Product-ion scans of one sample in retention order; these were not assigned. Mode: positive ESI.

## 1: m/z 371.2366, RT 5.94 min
[369.294, 85]; [345.193, 73]; [335.193, 72]; [334.858, 58]; [331.697, 60]; [328.941, 69]; [301.193, 73]; [286.156, 100]; [281.128, 87]; [259.002, 79]; [255.229, 66]; [223.137, 91]; [201.150, 66]; [125.099, 72]

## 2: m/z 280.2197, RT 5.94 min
[265.140, 64]; [261.230, 86]; [246.236, 78]; [227.139, 55]; [225.916, 38]; [225.166, 55]; [225.082, 41]; [193.158, 84]; [181.090, 50]; [156.071, 76]; [135.119, 100]; [132.094, 50]; [101.107, 29]

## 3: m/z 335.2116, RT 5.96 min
[333.201, 81]; [310.010, 88]; [307.132, 86]; [302.375, 100]; [296.144, 79]; [292.272, 88]; [278.045, 76]; [260.995, 79]; [241.094, 76]; [233.156, 78]; [199.918, 95]; [184.788, 90]; [148.012, 91]; [127.116, 74]

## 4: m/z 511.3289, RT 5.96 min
[492.388, 80]; [457.298, 76]; [422.175, 87]; [379.129, 100]; [371.299, 80]; [289.184, 78]; [273.179, 96]; [258.266, 91]; [257.132, 82]; [245.056, 78]; [239.129, 87]; [231.176, 80]; [143.035, 85]; [140.111, 82]

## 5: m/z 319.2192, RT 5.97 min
[319.223, 100]; [317.211, 20]; [317.169, 29]; [303.200, 20]; [301.048, 19]; [299.172, 18]; [263.240, 22]; [227.156, 23]; [222.139, 24]; [208.105, 18]; [167.188, 20]; [161.124, 21]; [152.147, 25]; [147.110, 19]

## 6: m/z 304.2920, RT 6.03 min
[302.175, 77]; [287.184, 68]; [284.006, 82]; [283.215, 58]; [278.315, 62]; [266.273, 68]; [227.190, 70]; [227.112, 100]; [212.239, 87]; [185.024, 62]; [160.176, 45]; [154.163, 50]; [91.053, 53]; [89.061, 80]

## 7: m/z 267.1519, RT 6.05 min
[265.169, 100]; [264.211, 42]; [250.889, 58]; [246.092, 43]; [229.879, 57]; [196.076, 12]; [137.055, 63]; [132.057, 54]; [119.088, 60]; [110.075, 26]; [96.015, 61]; [95.076, 58]

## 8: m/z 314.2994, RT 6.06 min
[312.376, 10]; [297.297, 19]; [296.294, 100]; [294.217, 24]; [279.231, 10]; [278.287, 10]; [276.006, 10]; [267.293, 10]; [266.305, 11]; [187.115, 11]; [179.092, 9]; [149.056, 26]; [133.109, 10]; [107.050, 12]

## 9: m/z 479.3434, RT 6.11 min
[479.349, 100]; [477.312, 27]; [477.233, 25]; [463.255, 25]; [411.952, 25]; [398.145, 24]; [343.202, 25]; [297.337, 23]; [296.293, 76]; [233.123, 25]; [229.961, 23]; [195.101, 25]; [194.102, 32]; [132.980, 27]

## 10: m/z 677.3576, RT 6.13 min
[667.843, 63]; [513.251, 67]; [491.403, 59]; [491.308, 79]; [467.260, 68]; [398.217, 59]; [366.157, 59]; [365.104, 79]; [352.116, 56]; [349.402, 100]; [337.099, 58]; [217.127, 62]; [215.103, 67]; [211.148, 64]

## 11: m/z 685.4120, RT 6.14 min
[683.396, 71]; [683.373, 60]; [683.359, 53]; [682.408, 100]; [679.684, 66]; [549.305, 56]; [525.252, 62]; [387.150, 70]; [369.148, 71]; [365.252, 53]; [275.090, 56]; [261.153, 81]; [219.204, 53]; [203.105, 60]

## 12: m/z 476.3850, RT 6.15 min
[456.260, 29]; [447.725, 30]; [446.205, 33]; [381.213, 28]; [370.145, 35]; [359.252, 31]; [345.296, 33]; [302.026, 28]; [284.262, 64]; [283.264, 100]; [171.918, 32]; [109.108, 33]; [107.082, 33]; [97.100, 31]

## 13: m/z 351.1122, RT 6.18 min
[349.227, 95]; [313.186, 71]; [309.078, 74]; [308.260, 57]; [295.281, 62]; [258.135, 77]; [238.032, 69]; [197.122, 65]; [167.141, 62]; [163.113, 65]; [160.042, 55]; [107.088, 58]; [97.079, 100]; [75.927, 81]

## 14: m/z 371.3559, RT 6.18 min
[369.269, 42]; [369.243, 32]; [348.187, 34]; [336.314, 44]; [327.375, 38]; [326.306, 33]; [311.304, 39]; [310.311, 35]; [283.284, 87]; [282.277, 100]; [228.957, 38]; [227.270, 34]; [194.166, 39]; [136.078, 32]

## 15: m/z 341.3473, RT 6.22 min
[341.352, 100]; [339.263, 18]; [339.180, 8]; [339.123, 10]; [319.227, 8]; [307.226, 7]; [303.155, 8]; [296.296, 30]; [257.189, 10]; [232.215, 9]; [163.078, 9]; [131.080, 9]; [109.102, 8]; [105.033, 10]

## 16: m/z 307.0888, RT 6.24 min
[305.167, 68]; [305.108, 43]; [299.117, 50]; [288.149, 56]; [263.201, 81]; [229.113, 60]; [179.073, 44]; [172.869, 40]; [163.113, 49]; [163.076, 100]; [151.106, 50]; [119.081, 42]; [118.012, 44]; [87.051, 40]

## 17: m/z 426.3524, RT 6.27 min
[426.356, 100]; [418.197, 11]; [407.280, 7]; [376.208, 8]; [321.660, 10]; [308.295, 9]; [308.259, 14]; [307.261, 15]; [291.116, 8]; [220.123, 8]; [202.074, 8]; [139.078, 8]; [109.102, 8]; [107.089, 8]

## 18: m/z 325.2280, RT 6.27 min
[323.011, 21]; [310.311, 100]; [305.241, 23]; [303.279, 23]; [285.873, 22]; [285.277, 26]; [265.211, 21]; [255.834, 21]; [255.122, 22]; [161.106, 23]; [147.002, 21]; [142.938, 40]; [117.083, 20]; [103.958, 24]

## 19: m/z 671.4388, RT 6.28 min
[671.435, 44]; [657.305, 23]; [645.772, 24]; [537.783, 23]; [515.287, 22]; [485.335, 26]; [469.329, 28]; [358.159, 25]; [357.148, 100]; [349.220, 25]; [349.127, 27]; [337.105, 37]; [312.221, 22]; [217.145, 30]

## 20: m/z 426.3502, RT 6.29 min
[424.304, 47]; [416.165, 37]; [372.135, 37]; [345.896, 42]; [322.313, 32]; [308.676, 42]; [308.262, 100]; [307.267, 57]; [282.277, 34]; [224.760, 43]; [151.157, 36]; [109.102, 39]; [99.044, 36]; [95.085, 34]

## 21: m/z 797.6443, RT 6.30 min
[780.503, 12]; [570.326, 10]; [559.352, 10]; [557.306, 10]; [535.331, 11]; [465.279, 11]; [414.352, 11]; [411.323, 37]; [410.321, 100]; [192.859, 12]; [132.103, 20]; [109.083, 11]; [107.089, 12]; [99.044, 11]

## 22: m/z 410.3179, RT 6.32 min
[410.321, 100]; [408.357, 11]; [408.301, 11]; [393.315, 11]; [371.161, 9]; [341.203, 11]; [320.081, 9]; [292.099, 9]; [274.127, 11]; [264.085, 9]; [251.154, 9]; [209.117, 10]; [132.100, 11]; [128.829, 9]

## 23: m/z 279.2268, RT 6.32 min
[279.228, 100]; [277.210, 33]; [275.064, 38]; [224.175, 36]; [182.195, 34]; [163.124, 37]; [161.094, 35]; [151.147, 33]; [149.127, 33]; [147.127, 38]; [145.099, 64]; [137.135, 40]; [119.085, 35]; [109.100, 38]

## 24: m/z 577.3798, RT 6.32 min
[577.386, 100]; [558.347, 25]; [551.303, 25]; [431.364, 28]; [365.139, 82]; [326.228, 28]; [293.175, 27]; [289.130, 26]; [236.199, 37]; [201.122, 25]; [193.108, 26]; [191.149, 30]; [173.104, 27]; [149.099, 27]

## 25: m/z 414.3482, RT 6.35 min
[412.308, 69]; [408.783, 51]; [398.298, 34]; [396.261, 41]; [395.273, 52]; [360.728, 47]; [312.249, 40]; [296.271, 29]; [295.264, 100]; [213.172, 32]; [181.090, 31]; [151.108, 32]; [149.104, 31]; [137.132, 32]

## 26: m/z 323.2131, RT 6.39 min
[323.218, 100]; [314.974, 20]; [304.199, 21]; [285.175, 22]; [282.160, 20]; [277.141, 16]; [245.225, 19]; [223.107, 21]; [223.050, 19]; [172.819, 20]; [169.118, 25]; [149.097, 17]; [124.979, 18]; [113.096, 22]

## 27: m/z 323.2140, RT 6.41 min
[309.295, 69]; [307.265, 74]; [300.882, 60]; [267.147, 52]; [261.191, 51]; [233.113, 49]; [216.108, 71]; [187.144, 63]; [155.147, 75]; [146.182, 49]; [135.114, 72]; [117.055, 100]; [111.128, 54]; [93.083, 71]

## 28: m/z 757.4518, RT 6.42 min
[644.685, 76]; [523.411, 88]; [510.275, 91]; [485.277, 71]; [333.159, 80]; [191.097, 77]; [186.084, 73]; [185.992, 71]; [185.102, 68]; [168.201, 85]; [166.093, 67]; [165.089, 100]; [151.072, 73]; [123.115, 67]

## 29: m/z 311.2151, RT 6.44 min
[309.228, 86]; [309.187, 94]; [295.227, 76]; [291.202, 94]; [279.223, 92]; [277.221, 94]; [265.163, 90]; [263.205, 84]; [245.191, 88]; [222.163, 82]; [203.111, 84]; [149.060, 78]; [135.038, 80]; [127.167, 100]

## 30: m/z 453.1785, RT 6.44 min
[451.294, 69]; [451.255, 67]; [450.289, 69]; [443.239, 83]; [437.338, 98]; [428.192, 75]; [329.172, 62]; [240.980, 70]; [240.109, 70]; [213.079, 100]; [167.106, 80]; [165.133, 67]; [151.150, 80]; [107.087, 92]

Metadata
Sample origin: Homo sapiens
Mass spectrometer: maXis
Run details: material: skin swab; extract: ethanol-water (1:1); clinical group: healthy; method: electrospray ionization (positive), C18 reverse phase, maXis Impact
Project: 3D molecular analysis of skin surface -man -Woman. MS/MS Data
